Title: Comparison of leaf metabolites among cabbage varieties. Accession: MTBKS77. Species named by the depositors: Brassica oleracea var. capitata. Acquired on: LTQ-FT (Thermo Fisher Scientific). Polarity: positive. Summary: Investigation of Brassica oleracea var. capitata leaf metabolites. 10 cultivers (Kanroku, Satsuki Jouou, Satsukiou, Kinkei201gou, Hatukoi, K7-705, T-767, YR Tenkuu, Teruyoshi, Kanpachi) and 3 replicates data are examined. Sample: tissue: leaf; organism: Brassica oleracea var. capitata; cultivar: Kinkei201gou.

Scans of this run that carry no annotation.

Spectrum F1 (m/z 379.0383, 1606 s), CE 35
m/z  Height
309.9876  0.32
310.9814  1.00

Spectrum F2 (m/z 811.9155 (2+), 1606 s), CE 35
m/z  Height
308.2744  0.03
666.1913  0.12
667.0283  0.07
680.2116  0.50
680.9935  0.28
722.8688  0.13
723.5807  0.06
728.5281  0.05
736.7943  1.00
737.5191  0.54
788.5666  0.28
789.6063  0.04
793.2371  0.06
794.0346  0.10
801.7793  0.04
802.4311  0.06
995.4414  0.04
1065.5540  0.05
1066.5042  0.08
1067.4282  0.03
1164.4906  0.08
1165.5662  0.18
1166.5337  0.09
1167.6735  0.03
1222.6095  0.08
1223.6169  0.04

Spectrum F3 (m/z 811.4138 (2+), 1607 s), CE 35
m/z  Height
308.1456  0.03
666.2202  0.13
666.9872  0.03
680.1813  0.51
681.0701  0.08
722.7328  0.10
728.0012  0.06
736.6683  1.00
737.5088  0.25
788.2147  0.17
789.1663  0.08
793.2148  0.03
793.9345  0.08
801.9633  0.07
994.4816  0.04
995.5535  0.03
1065.4550  0.07
1066.5269  0.05
1164.6261  0.11
1165.6021  0.13
1166.5912  0.05
1221.5298  0.04
1222.5486  0.05

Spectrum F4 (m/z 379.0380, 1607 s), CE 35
m/z  Height
309.9957  0.29
310.9539  1.00

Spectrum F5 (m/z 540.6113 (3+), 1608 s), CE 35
m/z  Height
310.1265  0.07
456.3808  0.03
480.8398  0.03
482.1786  0.07
483.7900  0.04
491.0593  0.19
497.6849  0.13
510.0527  0.11
523.3578  0.07
525.5839  0.34
532.3121  0.07
582.7328  0.18
736.2869  1.00
736.9310  0.91
808.2528  0.06
936.4847  0.03
1065.5840  0.05

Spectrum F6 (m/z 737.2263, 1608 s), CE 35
m/z  Height
207.1902  0.57
277.1619  0.06
315.2036  0.08
351.2114  0.23
355.2427  0.06
367.0531  0.04
369.0978  1.00
385.0684  0.09
403.1541  0.23
421.1530  0.21
520.9609  0.06
528.9127  0.05
547.1702  0.11
550.1384  0.03
565.2267  0.17
574.8278  0.19
582.9737  0.10
624.2815  0.04
639.6148  0.04
666.6157  0.07
680.5707  0.11
687.4402  0.04
690.5776  0.03
701.2125  0.13
709.5513  0.04
719.1429  0.13
722.9808  0.07
728.4323  0.04

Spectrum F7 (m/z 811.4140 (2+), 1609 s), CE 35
m/z  Height
538.2432  0.03
666.1656  0.12
680.1182  0.54
680.9350  0.10
722.7339  0.20
723.5059  0.04
727.8258  0.06
736.2664  0.43
737.0181  1.00
788.2231  0.24
788.9396  0.06
793.1636  0.05
793.9858  0.06
801.7132  0.06
995.5146  0.04
1065.5016  0.08
1066.5393  0.06
1164.5570  0.19
1165.5256  0.15
1166.5806  0.06
1221.4669  0.05
1222.5472  0.09

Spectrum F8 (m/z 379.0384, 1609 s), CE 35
m/z  Height
310.1290  0.42
311.0312  1.00

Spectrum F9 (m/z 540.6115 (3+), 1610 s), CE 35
m/z  Height
482.0475  0.06
484.1119  0.12
491.2418  0.10
498.1448  0.05
509.7177  0.10
525.7163  0.15
602.6188  0.04
680.0543  0.18
728.3853  0.04
736.0229  0.05
736.6436  1.00
737.3568  0.15
808.5077  0.04

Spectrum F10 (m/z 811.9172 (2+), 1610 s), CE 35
m/z  Height
666.1920  0.14
667.0562  0.11
671.7189  0.04
680.2057  0.51
680.9581  0.38
722.8339  0.13
723.6054  0.08
728.1990  0.07
736.7509  1.00
737.4913  0.78
788.6734  0.27
789.5358  0.05
793.8251  0.11
794.4730  0.04
802.2265  0.08
994.5026  0.03
995.4494  0.05
1065.5537  0.04
1066.5060  0.08
1067.5752  0.04
1164.4810  0.10
1165.5789  0.22
1166.5117  0.13
1221.5613  0.05
1222.5712  0.09
1223.6008  0.05

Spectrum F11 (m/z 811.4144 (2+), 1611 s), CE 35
m/z  Height
308.1662  0.03
666.3856  0.13
680.1597  0.50
681.0331  0.15
722.6944  0.12
728.1179  0.06
736.3261  0.33
736.9601  1.00
737.9100  0.06
787.8502  0.06
788.5454  0.16
793.4335  0.10
794.1868  0.05
801.7952  0.04
994.4698  0.05
1065.4849  0.08
1066.5303  0.07
1164.5310  0.14
1165.5195  0.15
1166.5642  0.05
1221.6306  0.06
1222.5813  0.06
1223.5219  0.04

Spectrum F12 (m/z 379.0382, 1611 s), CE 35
m/z  Height
310.0609  0.37
310.9902  1.00

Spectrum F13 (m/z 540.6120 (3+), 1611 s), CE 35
m/z  Height
247.0949  0.16
252.0765  0.12
277.1888  0.75
327.2642  0.13
358.2112  0.09
363.1993  0.13
377.2006  0.37
377.8466  0.16
414.1066  0.93
472.2941  0.22
479.1688  0.15
486.2561  0.14
491.2754  0.21
491.9101  0.36
499.1466  0.33
506.2598  0.72
509.6976  0.16
517.3443  0.81
522.1837  0.41
522.9511  0.66
736.3144  1.00
761.7914  0.27
808.2717  0.50

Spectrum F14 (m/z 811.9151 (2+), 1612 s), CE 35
m/z  Height
308.2395  0.03
666.2912  0.15
667.0944  0.04
680.2615  0.52
681.0275  0.23
723.0558  0.18
728.4537  0.05
736.8211  1.00
737.4951  0.48
788.2728  0.15
788.9080  0.10
789.6016  0.05
793.7078  0.12
801.8629  0.05
802.5345  0.06
994.3908  0.03
995.3936  0.03
1065.6775  0.05
1066.4839  0.06
1067.4482  0.03
1164.5624  0.08
1165.4932  0.19
1166.4977  0.10
1221.5706  0.04
1222.5474  0.09
1223.6467  0.04

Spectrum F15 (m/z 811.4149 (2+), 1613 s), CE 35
m/z  Height
666.1196  0.21
680.1346  0.70
680.9596  0.16
722.4570  0.08
723.0655  0.12
727.7131  0.06
728.6432  0.05
736.2763  0.72
737.0260  1.00
737.8852  0.05
788.1060  0.25
788.9318  0.08
793.0341  0.11
794.0690  0.08
801.7413  0.08
994.4014  0.05
995.3393  0.05
1065.4713  0.09
1066.4497  0.08
1164.4626  0.23
1165.5195  0.16
1166.5914  0.06
1221.5671  0.08
1222.6123  0.08
1223.6995  0.03

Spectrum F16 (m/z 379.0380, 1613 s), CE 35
m/z  Height
309.9885  0.33
310.9714  1.00

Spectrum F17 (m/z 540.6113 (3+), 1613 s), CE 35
m/z  Height
196.4862  0.29
261.2292  0.14
276.1885  0.13
300.8643  0.16
309.9473  0.07
344.4859  0.16
369.2729  0.57
373.2308  0.43
412.2531  0.17
413.9031  0.18
423.1379  0.29
424.1221  0.18
427.5921  0.30
454.1445  0.12
463.6308  0.39
467.1461  0.29
493.0001  0.23
495.9537  0.15
509.3563  0.12
522.8939  0.92
525.4536  0.20
531.2194  1.00

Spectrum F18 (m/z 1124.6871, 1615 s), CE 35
m/z  Height
994.6514  0.05
995.5771  0.07
1038.6589  0.04
1065.6992  0.84
1066.6176  1.00
1096.6292  0.04
1105.6267  0.18
1106.6443  0.26

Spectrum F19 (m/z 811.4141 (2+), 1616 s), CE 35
m/z  Height
666.1043  0.13
666.9559  0.05
680.2086  0.55
722.4014  0.07
723.0494  0.09
727.7396  0.04
728.5899  0.03
736.6160  1.00
737.5641  0.22
787.8779  0.08
788.5389  0.12
793.2401  0.07
794.0517  0.06
801.6497  0.04
994.3667  0.03
1065.5012  0.07
1066.4856  0.04
1164.5010  0.14
1165.5420  0.12
1166.5367  0.04
1221.5482  0.06
1222.5449  0.06

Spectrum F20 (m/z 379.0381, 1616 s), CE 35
m/z  Height
309.9795  0.31
310.9826  1.00

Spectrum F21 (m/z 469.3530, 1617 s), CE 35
m/z  Height
159.9922  0.17
161.1261  0.07
161.9273  0.08
184.9618  0.14
199.2545  0.07
213.0567  0.21
247.0050  0.18
270.0911  0.32
295.2738  0.12
318.2890  0.07
334.9154  0.25
340.0023  0.32
343.7347  0.07
381.0564  0.12
400.9687  0.83
407.9122  0.99
409.3959  0.45
410.8750  0.24
414.0853  0.20
416.0318  0.42
422.9173  0.18
431.1399  0.30
433.0497  0.34
434.4671  0.12
446.6999  0.77
451.2261  1.00
452.5496  0.11

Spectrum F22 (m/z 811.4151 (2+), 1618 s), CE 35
m/z  Height
538.3060  0.04
666.0925  0.15
680.1328  0.52
680.9834  0.11
722.4226  0.06
723.0972  0.11
727.7630  0.04
736.6543  1.00
737.4662  0.26
788.2217  0.21
789.0861  0.04
793.3978  0.08
801.9866  0.05
1065.4386  0.06
1066.4138  0.05
1164.5442  0.14
1165.5535  0.15
1166.6973  0.05
1221.6001  0.08
1222.6123  0.07

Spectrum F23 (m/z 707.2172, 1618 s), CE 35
m/z  Height
207.1807  1.00
285.1472  0.03
297.2107  0.03
315.0425  0.04
325.2130  0.05
333.0029  0.03
338.9803  0.07
351.0589  0.24
355.1989  0.14
369.1761  0.41
373.1305  0.05
391.2524  0.04
421.2001  0.06
478.8813  0.04
494.2281  0.03
495.0297  0.06
509.0863  0.05
527.0785  0.03
544.0544  0.06
545.0027  0.12
583.0723  0.04
595.4708  0.14
608.3932  0.03
671.2135  0.08
689.2260  0.05

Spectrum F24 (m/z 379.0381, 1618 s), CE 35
m/z  Height
309.9846  0.32
310.9762  1.00

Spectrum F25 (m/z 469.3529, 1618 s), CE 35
m/z  Height
210.0266  0.19
228.0790  0.21
231.0570  0.36
247.2441  0.15
283.0728  0.13
313.1855  0.42
325.0072  0.15
326.1202  0.81
334.3479  0.23
339.2610  0.24
340.1966  0.28
344.3476  0.15
355.1459  0.22
357.2102  0.58
362.1601  0.16
384.2150  0.34
404.3001  0.59
406.0169  0.18
409.0409  0.35
413.2357  0.50
423.2097  0.55
424.8562  0.18
433.4121  0.14
441.2321  0.16
444.5090  0.24
450.6764  0.37
451.3467  1.00
467.2900  0.38

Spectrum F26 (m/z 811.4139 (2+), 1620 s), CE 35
m/z  Height
666.1042  0.12
680.0920  0.51
680.9286  0.09
722.6673  0.14
728.0002  0.07
736.6138  1.00
737.4615  0.16
787.8526  0.07
788.4539  0.12
793.1386  0.05
793.8878  0.04
801.8621  0.06
995.5185  0.03
1065.5264  0.06
1066.4910  0.04
1164.4778  0.15
1165.5341  0.13
1166.5898  0.04
1221.5520  0.06
1222.5973  0.05

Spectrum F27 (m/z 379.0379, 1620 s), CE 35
m/z  Height
309.9873  0.31
310.9576  1.00

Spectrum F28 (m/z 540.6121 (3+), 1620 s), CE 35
m/z  Height
268.1401  0.36
327.2087  0.09
331.2479  0.12
359.2751  0.31
378.3511  0.14
387.4091  0.27
406.0038  0.12
420.4775  0.16
443.7218  0.12
464.3964  0.10
465.1837  0.52
467.3847  0.09
482.8155  0.23
485.7713  0.24
486.3727  0.10
491.5096  0.86
495.2908  0.17
499.5666  0.15
506.6455  0.27
510.3412  0.17
512.0668  1.00
513.2279  0.08
522.6563  0.19
679.9791  0.49
736.8647  0.27
784.2667  0.10
801.5049  0.51

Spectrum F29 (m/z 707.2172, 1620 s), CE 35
m/z  Height
207.2085  1.00
225.0084  0.04
285.1354  0.04
315.2160  0.08
325.3430  0.04
338.9673  0.13
351.1542  0.33
355.1791  0.05
369.1042  0.42
373.1636  0.04
391.0325  0.04
420.9639  0.04
439.0032  0.05
495.2050  0.04
509.3309  0.04
517.1984  0.04
521.5214  0.04
544.1634  0.05
544.8953  0.15
562.2930  0.04
583.3785  0.04
594.8342  0.03
595.5417  0.28
608.5851  0.04
609.5054  0.06
671.1019  0.09
675.3524  0.04
689.0287  0.09

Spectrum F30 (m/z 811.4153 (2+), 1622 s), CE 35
m/z  Height
665.9091  0.08
666.5199  0.06
680.0220  0.45
680.8878  0.05
722.6030  0.12
727.6845  0.04
736.5845  1.00
737.4699  0.16
787.8062  0.10
788.5042  0.14
793.1639  0.08
794.0611  0.03
801.7673  0.06
994.4620  0.04
1065.5426  0.07
1066.4929  0.04
1164.5546  0.16
1165.6218  0.10
1166.6743  0.03
1221.5370  0.06
1222.5325  0.05

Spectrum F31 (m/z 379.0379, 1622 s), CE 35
m/z  Height
310.0381  0.42
310.9613  1.00

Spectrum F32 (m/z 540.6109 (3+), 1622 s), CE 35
m/z  Height
197.2091  0.08
258.8672  0.10
266.2189  0.10
277.2788  0.32
280.7252  0.06
296.3467  0.06
299.8970  0.07
397.1852  0.19
404.8353  0.26
420.5191  0.28
446.6759  0.11
450.8379  0.17
471.8512  0.12
477.0826  0.05
481.0830  0.33
505.7467  0.22
509.9098  1.00
512.1510  0.11
518.9420  0.62
522.5740  0.04
531.0948  0.25
736.4861  0.85
744.9809  0.26
931.1838  0.11

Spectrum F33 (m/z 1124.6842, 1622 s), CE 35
m/z  Height
994.5739  0.06
995.5808  0.06
1037.6691  0.03
1038.6309  0.05
1065.6610  0.74
1066.6233  1.00
1095.6536  0.03
1096.6852  0.03
1105.6229  0.18
1106.6244  0.26

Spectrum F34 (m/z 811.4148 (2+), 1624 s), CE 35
m/z  Height
308.2111  0.03
665.7577  0.05
666.5548  0.10
680.1387  0.53
680.9850  0.15
722.8292  0.13
723.4861  0.04
728.0491  0.05
736.3118  0.33
736.9826  1.00
788.1570  0.20
788.9549  0.08
793.1762  0.07
793.9664  0.06
801.8073  0.05
994.4370  0.03
1065.4568  0.06
1066.4863  0.07
1164.4932  0.13
1165.5603  0.16
1166.6289  0.04
1221.6592  0.04
1222.6332  0.08

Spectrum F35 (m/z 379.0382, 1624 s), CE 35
m/z  Height
310.0506  0.36
310.9818  1.00

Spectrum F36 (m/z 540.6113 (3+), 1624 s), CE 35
m/z  Height
207.0788  0.19
268.8061  0.20
327.0084  0.20
340.5711  0.08
342.3701  0.64
349.2991  0.17
361.1001  0.29
364.3439  0.37
404.0266  0.32
413.5446  0.13
439.5569  1.00
449.5577  0.16
468.8914  0.27
484.7664  0.46
514.1778  0.16
523.2572  0.71
524.5214  0.17
531.8118  0.41
808.3097  0.30

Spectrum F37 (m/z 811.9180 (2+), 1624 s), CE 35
m/z  Height
308.2439  0.03
666.2827  0.14
667.0500  0.07
680.2484  0.49
681.0588  0.28
723.0701  0.18
728.5512  0.05
736.7875  1.00
737.4330  0.48
738.0972  0.12
788.6748  0.29
793.8658  0.14
794.7518  0.04
802.5338  0.07
995.4257  0.05
1065.4792  0.05
1066.4984  0.10
1164.5549  0.08
1165.5811  0.20
1166.5542  0.09
1222.5862  0.07
1223.5282  0.05

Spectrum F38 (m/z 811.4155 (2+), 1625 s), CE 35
m/z  Height
666.1204  0.12
666.9993  0.03
679.8168  0.25
680.5558  0.28
722.3055  0.06
722.9990  0.08
727.8806  0.03
736.5934  1.00
737.4682  0.18
788.0898  0.19
788.8507  0.03
793.1228  0.07
793.9937  0.06
801.7411  0.05
1065.4561  0.06
1066.5320  0.04
1164.5021  0.15
1165.6129  0.11
1166.7446  0.03
1221.5581  0.06
1222.6433  0.05

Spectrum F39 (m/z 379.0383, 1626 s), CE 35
m/z  Height
309.9979  0.31
311.0055  1.00

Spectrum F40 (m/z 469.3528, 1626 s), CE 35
m/z  Height
190.1542  0.13
215.8863  0.06
248.9276  0.07
314.8984  0.27
367.2049  0.11
387.0009  0.10
388.6802  0.10
392.3775  0.24
406.4114  0.18
419.9568  0.30
432.0910  0.44
433.2719  0.28
437.2791  0.10
441.0607  0.09
446.6569  0.18
451.3750  0.35
452.1871  1.00
453.2388  0.58
459.8626  0.87

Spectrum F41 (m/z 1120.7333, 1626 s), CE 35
m/z  Height
490.3452  0.12
623.3425  0.12
651.6001  0.14
656.3603  0.10
666.1725  0.12
701.7020  0.09
766.1426  0.11
778.1046  0.08
778.9603  0.07
781.3076  0.09
863.5269  0.22
878.1587  0.23
889.9261  0.10
896.2810  0.14
912.5416  0.49
918.7152  0.08
947.0131  0.13
948.5841  0.14
964.7827  0.16
987.6934  0.07
989.8962  1.00
1007.5981  0.14
1010.5127  0.50
1036.7559  0.20
1077.4498  0.08
1084.2180  0.07
1093.6952  0.85
1102.3014  0.06

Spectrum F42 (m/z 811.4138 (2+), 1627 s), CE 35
m/z  Height
666.1573  0.16
666.9124  0.04
680.1546  0.55
681.0623  0.13
722.7486  0.16
723.4119  0.05
727.8724  0.04
736.3528  0.40
737.0659  1.00
788.1928  0.19
788.9602  0.09
793.2320  0.06
794.0413  0.08
801.7448  0.05
994.4697  0.04
1065.3896  0.06
1066.4622  0.06
1164.5455  0.14
1165.5187  0.16
1166.5527  0.07
1221.5638  0.05
1222.5758  0.06

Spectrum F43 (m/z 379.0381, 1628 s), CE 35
m/z  Height
309.9980  0.32
310.9579  1.00

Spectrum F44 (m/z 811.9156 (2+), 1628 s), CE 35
m/z  Height
308.0981  0.04
666.1777  0.12
666.9768  0.06
680.2380  0.54
680.8608  0.30
681.4881  0.04
722.8047  0.13
723.5606  0.12
728.0936  0.07
729.0020  0.03
736.7374  1.00
737.4788  0.73
788.5865  0.30
789.4265  0.04
793.2752  0.04
793.8757  0.07
794.5435  0.04
802.1904  0.09
994.5255  0.04
1065.4098  0.04
1066.4299  0.09
1067.4412  0.04
1164.5548  0.08
1165.5635  0.19
1166.5496  0.12
1222.5825  0.07
1223.5715  0.05

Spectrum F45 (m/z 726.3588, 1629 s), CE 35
m/z  Height
297.1649  0.27
331.2712  0.22
334.2076  0.40
388.9764  0.13
397.1820  0.21
433.4409  0.42
463.4372  0.14
478.3122  0.11
524.5446  0.14
564.1994  0.48
565.3124  0.10
596.4958  0.86
607.2780  0.28
608.5020  0.30
613.4291  0.35
614.5110  0.45
627.4632  0.35
628.5744  0.45
646.1183  0.28
649.3344  0.17
658.2123  0.17
662.7338  0.16
685.4969  0.31
698.2233  0.06
707.5510  0.46
708.3870  1.00
709.1935  0.11

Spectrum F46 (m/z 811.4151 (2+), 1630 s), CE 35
m/z  Height
308.1734  0.03
666.0996  0.13
666.9357  0.03
680.0908  0.46
680.9865  0.07
722.6733  0.13
723.5497  0.04
727.5599  0.03
736.5972  1.00
737.4526  0.17
788.1332  0.19
793.4258  0.04
794.1431  0.05
801.6436  0.06
994.4272  0.04
1065.4479  0.06
1066.4575  0.05
1164.5579  0.18
1165.5476  0.12
1166.6299  0.03
1221.5670  0.06
1222.5111  0.05

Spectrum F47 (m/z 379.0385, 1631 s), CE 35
m/z  Height
310.0379  0.37
310.9557  1.00

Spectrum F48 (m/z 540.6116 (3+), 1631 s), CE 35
m/z  Height
233.2900  0.50
281.3775  0.53
326.8926  0.51
395.8676  0.57
404.6059  1.00
429.1379  0.27
441.0646  0.85
464.9015  0.39
467.0081  0.30
471.4189  0.28
484.0996  0.27
494.0765  0.19
495.2589  0.94
498.7867  0.63
511.9166  0.89
522.4021  0.97
523.4248  0.60
538.0886  0.37
701.1721  0.52
736.0336  0.63
812.5091  0.36

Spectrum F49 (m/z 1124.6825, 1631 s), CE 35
m/z  Height
994.6472  0.05
995.5942  0.06
1038.6418  0.04
1065.6588  0.66
1066.6072  1.00
1095.6248  0.03
1096.7148  0.04
1105.6382  0.14
1106.6372  0.25

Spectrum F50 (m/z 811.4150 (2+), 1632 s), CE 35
m/z  Height
666.1981  0.11
667.0398  0.04
680.1415  0.59
680.9663  0.13
722.7735  0.12
723.4363  0.06
728.3089  0.03
736.6850  1.00
737.4421  0.22
787.7822  0.05
788.5345  0.20
793.2108  0.05
794.1115  0.05
1065.4934  0.05
1066.5516  0.06
1164.5310  0.10
1165.6188  0.12
1166.6184  0.05
1221.4904  0.07
1222.5459  0.07

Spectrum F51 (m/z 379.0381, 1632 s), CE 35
m/z  Height
310.0451  0.42
310.9644  1.00
